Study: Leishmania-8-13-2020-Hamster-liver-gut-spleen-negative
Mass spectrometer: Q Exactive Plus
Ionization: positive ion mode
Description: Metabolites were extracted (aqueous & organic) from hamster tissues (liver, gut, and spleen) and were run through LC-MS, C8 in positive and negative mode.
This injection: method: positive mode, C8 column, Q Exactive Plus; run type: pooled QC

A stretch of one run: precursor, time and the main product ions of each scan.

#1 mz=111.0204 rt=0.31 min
88.005 999
97.010 698
106.015 46
83.061 38
78.999 29
100.011 21

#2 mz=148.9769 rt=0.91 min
105.034 999
121.029 62
95.049 41
65.039 32
93.070 30
121.040 29
53.039 29
121.966 22
148.977 21
121.065 20

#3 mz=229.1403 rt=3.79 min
229.140 999
72.081 117
188.093 86
142.123 81
158.118 64
94.105 44

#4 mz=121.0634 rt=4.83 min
81.045 999
121.064 693
106.040 30
94.053 21
94.066 21

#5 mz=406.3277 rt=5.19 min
406.329 999
360.323 355
203.036 51
172.223 46
171.861 44
137.044 43

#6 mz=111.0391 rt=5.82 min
88.005 999
97.010 648
100.011 84
106.015 45
78.999 44

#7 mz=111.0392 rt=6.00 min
88.005 999
97.010 653
100.011 191
87.005 120
78.999 41
99.014 38
106.015 34
56.965 28
77.013 22

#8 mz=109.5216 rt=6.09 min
87.004 999
96.010 135
77.999 116
86.007 52
72.938 28
90.948 20

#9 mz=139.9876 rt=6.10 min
116.972 999
57.935 334
139.988 180
98.962 117
94.065 66
111.969 53
56.966 50
112.076 39
70.942 34
122.060 34

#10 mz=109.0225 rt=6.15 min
86.007 999
95.012 120
77.002 101
98.014 78
109.023 44
74.998 31
70.942 27
88.953 22

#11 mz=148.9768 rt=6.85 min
105.034 999
95.050 83
93.070 40
53.039 37
121.966 32
131.050 26
148.977 25
121.029 24
65.039 21
103.054 21

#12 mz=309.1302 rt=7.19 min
309.131 999
257.877 143
59.931 119
267.870 101
90.977 70
58.933 49
229.892 45
84.961 42
135.842 39

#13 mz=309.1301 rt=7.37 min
309.130 999
90.977 101
257.875 90
84.961 81
285.876 65
59.931 54
245.874 51
85.911 47
